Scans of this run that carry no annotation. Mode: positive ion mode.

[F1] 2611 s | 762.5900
peakList:
  184.023: 100
  185.018: 30
  186.033: 10

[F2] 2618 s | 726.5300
peakList:
  337.259: 9
  361.258: 17
  362.264: 31
  363.264: 23
  364.240: 70
  365.244: 100
  366.228: 52
  366.901: 3
  390.265: 37
  546.586: 2
  585.510: 87
  586.156: 4
  667.510: 3
  708.542: 38

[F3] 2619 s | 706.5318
peakList:
  184.026: 100
  185.018: 4
  266.247: 12

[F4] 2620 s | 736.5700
peakList:
  184.033: 100
  185.023: 31
  186.026: 13

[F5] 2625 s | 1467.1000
peakList:
  705.716: 12
  706.603: 90
  707.582: 75
  708.419: 3
  720.699: 10
  721.606: 12
  732.688: 17
  733.640: 23
  734.609: 18
  735.646: 19
  746.742: 3
  747.695: 3
  749.645: 4
  760.628: 84
  761.613: 100
  762.640: 19
  763.660: 4
  774.787: 13
  775.710: 11
  889.734: 3
  890.694: 5
  918.683: 2
  943.820: 11
  944.708: 18
  945.690: 7
  1408.277: 8

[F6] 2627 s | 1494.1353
peakList:
  733.689: 3
  734.595: 87
  748.606: 13
  760.616: 100
  761.656: 3
  774.621: 16
  917.664: 6
  943.668: 7
  1435.124: 6

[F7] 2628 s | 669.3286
peakList:
  277.238: 9
  295.224: 83
  339.948: 26
  613.503: 4
  652.208: 100

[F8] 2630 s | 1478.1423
peakList:
  692.672: 6
  716.695: 3
  717.756: 4
  718.593: 100
  719.249: 4
  732.717: 11
  734.664: 6
  744.637: 13
  760.624: 69
  761.636: 5
  762.682: 3
  774.654: 14
  786.716: 5
  901.795: 4
  943.691: 9
  1419.114: 7

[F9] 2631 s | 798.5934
peakList:
  183.999: 88
  184.984: 2
  412.285: 3
  613.621: 4
  615.477: 3
  657.549: 7
  675.585: 3
  739.491: 100
  740.477: 17
  755.502: 32
  756.515: 7
  781.526: 4

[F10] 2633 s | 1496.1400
peakList:
  734.553: 53
  735.587: 83
  736.580: 49
  748.624: 6
  749.605: 16
  750.594: 7
  760.597: 56
  761.606: 100
  762.607: 62
  763.621: 3
  774.578: 8
  775.603: 11
  776.674: 12
  917.787: 3
  918.690: 8
  919.699: 3
  943.722: 3
  944.610: 4
  945.698: 3
  1437.205: 12

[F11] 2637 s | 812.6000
peakList:
  184.026: 100
  184.998: 18
  186.024: 4
  311.262: 2
  627.575: 18
  752.575: 2

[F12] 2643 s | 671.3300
peakList:
  277.271: 4
  295.245: 46
  296.277: 17
  297.318: 23
  340.097: 5
  341.037: 6
  341.971: 12
  653.044: 4
  654.270: 100

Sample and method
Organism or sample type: Homo sapiens
Mass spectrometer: LTQ Orbitrap Velos
Study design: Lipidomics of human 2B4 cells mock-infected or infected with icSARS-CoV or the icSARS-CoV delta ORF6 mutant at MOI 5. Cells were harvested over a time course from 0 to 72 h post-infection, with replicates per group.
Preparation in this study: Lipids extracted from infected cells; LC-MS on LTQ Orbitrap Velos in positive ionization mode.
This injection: treatment: icSARS-CoV infection; strain: 2B4; method: lipidomics, positive ionization, LTQ Orbitrap Velos; material: cells; dose: MOI 5; time: 0 h post-infection
Study: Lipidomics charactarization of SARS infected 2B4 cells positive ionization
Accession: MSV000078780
